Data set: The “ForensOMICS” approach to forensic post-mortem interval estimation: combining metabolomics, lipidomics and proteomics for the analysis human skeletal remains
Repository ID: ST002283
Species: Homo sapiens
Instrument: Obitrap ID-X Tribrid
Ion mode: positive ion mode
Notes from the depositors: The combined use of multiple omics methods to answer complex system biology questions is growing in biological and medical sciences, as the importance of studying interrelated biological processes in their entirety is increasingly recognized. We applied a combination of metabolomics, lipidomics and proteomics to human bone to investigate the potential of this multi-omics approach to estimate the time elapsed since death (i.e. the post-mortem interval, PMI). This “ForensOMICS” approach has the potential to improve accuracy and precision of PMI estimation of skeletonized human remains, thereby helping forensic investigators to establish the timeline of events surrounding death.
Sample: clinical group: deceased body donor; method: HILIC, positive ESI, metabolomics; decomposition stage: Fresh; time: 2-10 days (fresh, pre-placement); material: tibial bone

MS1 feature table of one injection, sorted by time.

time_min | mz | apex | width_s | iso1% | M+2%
6.40 | 740.462 | 1.5e5 | 7 | - | -
6.40 | 710.446 | 1.4e5 | 16 | - | -
6.40 | 609.386 | 1.1e5 | 8 | - | -
6.40 | 640.737 | 1.1e5 | 6 | - | -
6.40 | 865.594 | 1.0e5 | 18 | - | -
6.40 | 511.828 | 8.5e4 | 5 | - | -
6.40 | 597.045 | 8.3e4 | 35 | 72 | -
6.40 | 713.007 | 8.0e4 | 2 | - | -
6.40 | 445.789 | 7.9e4 | 7 | - | -
6.40 | 612.054 | 7.4e4 | 9 | - | -
6.40 | 481.261 | 7.4e4 | 2 | - | -
6.40 | 519.041 | 6.1e4 | 14 | - | -
6.40 | 760.461 | 6.0e4 | 22 | - | -
6.40 | 160.107 | 5.3e4 | 11 | - | -
6.40 | 607.456 | 5.2e4 | 2 | - | -
6.40 | 754.973 | 4.8e4 | 13 | - | -
6.40 | 585.443 | 4.4e4 | 11 | - | -
6.40 | 550.919 | 4.4e4 | 13 | - | -
6.40 | 494.652 | 4.3e4 | 16 | - | -
6.40 | 484.379 | 3.9e4 | 7 | - | -
6.44 | 203.014 | 7.9e4 | 6 | - | -
6.44 | 325.954 | 5.1e4 | 4 | - | -
6.45 | 199.118 | 5.9e4 | 5 | - | -
6.46 | 670.088 | 5.6e4 | 37 | - | -
6.46 | 712.328 | 5.2e4 | 5 | - | -
6.46 | 731.456 | 3.4e5 | 20 | 30 | -
6.46 | 621.391 | 3.0e5 | 29 | 64 | -
6.46 | 775.482 | 2.7e5 | 24 | - | -
6.46 | 582.035 | 2.5e5 | 21 | - | -
6.46 | 819.508 | 2.4e5 | 6 | - | -
6.46 | 611.051 | 2.2e5 | 6 | - | -
6.46 | 508.659 | 2.2e5 | 38 | - | -
6.46 | 596.376 | 2.1e5 | 29 | - | -
6.46 | 493.984 | 2.0e5 | 27 | - | -
6.46 | 797.997 | 2.0e5 | 20 | - | -
6.46 | 599.880 | 1.8e5 | 18 | 48 | -
6.46 | 841.521 | 1.7e5 | 20 | - | -
6.46 | 538.344 | 1.5e5 | 9 | - | -
6.46 | 625.727 | 1.5e5 | 23 | - | -
6.46 | 464.298 | 1.4e5 | 12 | - | -
6.46 | 864.036 | 1.2e5 | 5 | - | -
6.46 | 401.261 | 1.1e5 | 9 | - | -
6.46 | 655.077 | 1.1e5 | 4 | - | -
6.46 | 886.049 | 1.0e5 | 21 | - | -
6.46 | 626.395 | 1.0e5 | 4 | - | -
6.46 | 641.071 | 9.9e4 | 3 | - | -
6.46 | 246.180 | 9.7e4 | 5 | - | -
6.46 | 611.720 | 9.2e4 | 31 | - | -
6.46 | 798.498 | 8.4e4 | 7 | - | -
6.46 | 597.749 | 8.3e4 | 3 | - | -
6.46 | 311.134 | 8.0e4 | 3 | - | -
6.46 | 651.119 | 7.9e4 | 3 | - | -
6.46 | 651.482 | 7.7e4 | 3 | - | -
6.46 | 479.642 | 7.7e4 | 13 | - | -
6.46 | 784.487 | 7.4e4 | 3 | 25 | -
6.46 | 553.353 | 7.0e4 | 8 | - | -
6.46 | 582.704 | 6.9e4 | 8 | - | -
6.46 | 665.794 | 6.4e4 | 5 | - | -
6.46 | 929.574 | 6.1e4 | 9 | - | -
6.46 | 274.273 | 6.1e4 | 31 | - | -
6.46 | 464.430 | 6.1e4 | 6 | - | -
6.46 | 408.368 | 5.5e4 | 29 | - | -
6.46 | 848.513 | 5.3e4 | 12 | - | -
6.46 | 627.434 | 5.2e4 | 16 | - | -
6.46 | 684.763 | 5.2e4 | 12 | - | -
6.46 | 672.408 | 5.0e4 | 9 | - | -
6.46 | 578.368 | 4.7e4 | 29 | - | -
6.46 | 449.623 | 4.5e4 | 4 | - | -
6.46 | 354.176 | 4.4e4 | 6 | - | -
6.46 | 946.652 | 4.1e4 | 5 | - | -
6.47 | 567.025 | 2.5e5 | 23 | - | -
6.47 | 553.019 | 1.5e5 | 16 | - | -
6.47 | 640.402 | 1.3e5 | 20 | - | -
6.47 | 328.160 | 6.5e4 | 7 | - | -
6.47 | 350.143 | 4.3e4 | 6 | - | -
6.50 | 187.118 | 7.5e4 | 5 | - | -
6.50 | 137.082 | 5.8e4 | 6 | - | -
6.50 | 128.081 | 4.2e4 | 8 | - | -
6.50 | 143.081 | 4.1e4 | 5 | - | -
6.51 | 134.071 | 8.1e4 | 6 | - | -
6.52 | 515.210 | 7.8e4 | 7 | - | -
6.55 | 538.009 | 2.3e5 | 43 | - | -
6.55 | 229.154 | 1.6e5 | 6 | 17 | -
6.55 | 626.061 | 1.4e5 | 21 | - | -
6.55 | 567.694 | 1.3e5 | 24 | - | -
6.55 | 192.138 | 9.4e4 | 101 | - | -
6.55 | 886.550 | 5.9e4 | 8 | - | -
6.55 | 518.315 | 5.9e4 | 17 | - | -
6.55 | 655.747 | 5.5e4 | 5 | - | -
6.55 | 539.717 | 5.5e4 | 9 | - | -
6.55 | 423.776 | 5.2e4 | 20 | - | -
6.55 | 564.070 | 5.0e4 | 6 | - | -
6.55 | 240.101 | 4.7e4 | 5 | - | -
6.55 | 464.967 | 4.0e4 | 11 | - | -
6.55 | 487.810 | 3.9e4 | 16 | - | -
6.61 | 386.203 | 4.2e4 | 6 | - | -
6.64 | 696.435 | 1.8e5 | 28 | - | -
6.64 | 173.460 | 1.8e5 | 3 | - | -
6.64 | 523.668 | 1.5e5 | 25 | - | -
6.64 | 820.510 | 1.1e5 | 10 | - | -
6.64 | 885.547 | 9.1e4 | 33 | - | -
6.64 | 669.753 | 8.9e4 | 10 | - | -
6.64 | 908.061 | 8.3e4 | 7 | - | -
6.64 | 533.841 | 7.6e4 | 17 | - | -
6.64 | 864.535 | 6.8e4 | 8 | - | -
6.64 | 930.075 | 6.4e4 | 10 | - | -
6.64 | 673.997 | 5.5e4 | 5 | - | -
6.64 | 392.748 | 5.4e4 | 4 | - | -
6.64 | 951.586 | 5.1e4 | 6 | 58 | -
6.64 | 114.054 | 5.1e4 | 5 | - | -
6.64 | 524.002 | 4.8e4 | 6 | - | -
6.64 | 888.108 | 4.8e4 | 7 | - | -
6.64 | 837.088 | 4.7e4 | 8 | - | -
6.64 | 637.113 | 4.6e4 | 13 | - | -
6.64 | 519.375 | 4.5e4 | 10 | - | -
6.64 | 776.986 | 4.5e4 | 6 | - | -
6.64 | 848.514 | 4.5e4 | 20 | - | -
6.64 | 341.181 | 4.4e4 | 4 | - | -
6.64 | 723.458 | 4.4e4 | 8 | - | -
6.64 | 699.104 | 4.0e4 | 10 | - | -
6.64 | 261.130 | 3.9e4 | 8 | - | -
6.67 | 216.097 | 3.3e5 | 6 | - | -
6.67 | 199.071 | 2.3e5 | 6 | - | -
6.67 | 134.117 | 9.5e4 | 5 | - | -
6.67 | 189.123 | 7.5e4 | 6 | - | -
6.67 | 451.813 | 5.1e4 | 12 | - | -
6.67 | 171.076 | 5.1e4 | 7 | - | -
6.68 | 314.181 | 1.7e5 | 6 | - | -
6.68 | 655.412 | 1.2e5 | 2 | - | -
6.68 | 261.155 | 1.0e5 | 6 | - | -
6.68 | 140.081 | 5.8e4 | 6 | - | -
6.68 | 198.087 | 5.7e4 | 7 | - | -
6.70 | 173.462 | 1.4e5 | 3 | - | -
6.71 | 428.213 | 6.5e4 | 10 | - | -
6.72 | 430.264 | 6.0e4 | 25 | - | -
6.73 | 708.509 | 6.9e4 | 52 | - | -
6.75 | 328.232 | 1.4e5 | 27 | - | -
6.75 | 245.160 | 1.2e5 | 5 | - | -
6.75 | 651.482 | 8.9e4 | 3 | - | -
6.75 | 120.101 | 8.6e4 | 11 | - | -
6.75 | 118.097 | 7.9e4 | 5 | - | -
6.75 | 127.097 | 7.8e4 | 4 | - | -
6.75 | 504.336 | 7.0e4 | 5 | - | -
6.75 | 842.525 | 6.8e4 | 5 | - | -
6.75 | 173.128 | 6.7e4 | 5 | - | -
6.75 | 102.127 | 6.1e4 | 84 | - | -
6.75 | 422.383 | 5.9e4 | 24 | - | -
6.75 | 783.560 | 5.6e4 | 11 | - | -
6.75 | 379.248 | 5.3e4 | 11 | - | -
6.75 | 386.238 | 5.2e4 | 3 | - | -
6.75 | 735.020 | 5.1e4 | 11 | - | -
6.75 | 673.996 | 4.8e4 | 19 | - | -
6.75 | 844.584 | 4.7e4 | 12 | - | -
6.75 | 924.638 | 4.5e4 | 10 | - | -
6.75 | 705.512 | 4.2e4 | 6 | - | -
6.76 | 179.117 | 7.4e4 | 6 | - | -
6.76 | 585.443 | 4.1e4 | 37 | - | -
6.77 | 114.066 | 1.4e5 | 6 | - | -
6.77 | 144.101 | 1.3e5 | 5 | - | -
6.77 | 398.203 | 4.9e4 | 5 | - | -
6.77 | 578.368 | 4.2e4 | 8 | - | -
6.77 | 754.973 | 4.0e4 | 15 | - | -
6.78 | 126.066 | 9.2e4 | 5 | - | -
6.78 | 571.247 | 7.6e4 | 4 | - | -
6.79 | 712.328 | 2.6e5 | 5 | 43 | -
6.79 | 160.107 | 1.4e5 | 5 | - | -
6.79 | 445.789 | 4.1e4 | 6 | - | -
6.80 | 173.460 | 1.8e5 | 5 | - | -
6.80 | 138.074 | 9.4e4 | 5 | - | -
6.80 | 718.023 | 4.3e4 | 22 | - | -
6.80 | 474.290 | 4.0e4 | 18 | - | -
6.81 | 151.086 | 8.5e4 | 7 | - | -
6.83 | 515.210 | 2.5e5 | 6 | 24 | -
6.83 | 537.191 | 8.3e4 | 5 | - | -
6.83 | 524.002 | 4.4e4 | 3 | - | -
6.84 | 538.285 | 1.0e5 | 6 | - | -
6.85 | 723.458 | 4.0e4 | 6 | - | -
6.86 | 154.108 | 1.3e5 | 5 | - | -
6.87 | 214.154 | 9.0e4 | 4 | - | -
6.87 | 412.218 | 5.0e4 | 5 | - | -
6.87 | 168.112 | 4.5e4 | 5 | - | -
6.87 | 696.010 | 4.5e4 | 25 | - | -
6.88 | 127.072 | 1.8e5 | 3 | - | -
6.90 | 173.460 | 2.2e5 | 9 | - | -
6.92 | 392.748 | 4.9e4 | 5 | - | -
6.93 | 157.108 | 6.6e4 | 6 | - | -
6.94 | 254.185 | 5.5e4 | 6 | - | -
6.94 | 655.077 | 4.4e4 | 5 | - | -
6.95 | 522.773 | 5.6e4 | 9 | - | -
6.96 | 464.633 | 8.1e4 | 2 | - | -
6.96 | 666.920 | 4.7e4 | 5 | - | -
6.96 | 140.959 | 4.7e4 | 6 | - | -
6.96 | 145.954 | 4.3e4 | 6 | - | -
6.96 | 399.198 | 4.2e4 | 6 | - | -
6.97 | 288.165 | 1.7e5 | 4 | - | -
6.97 | 203.102 | 7.1e4 | 5 | - | -
6.97 | 612.424 | 4.9e4 | 6 | - | -
6.97 | 629.469 | 4.6e4 | 50 | - | -
6.97 | 258.928 | 4.2e4 | 4 | - | -
6.97 | 761.547 | 4.2e4 | 5 | - | -
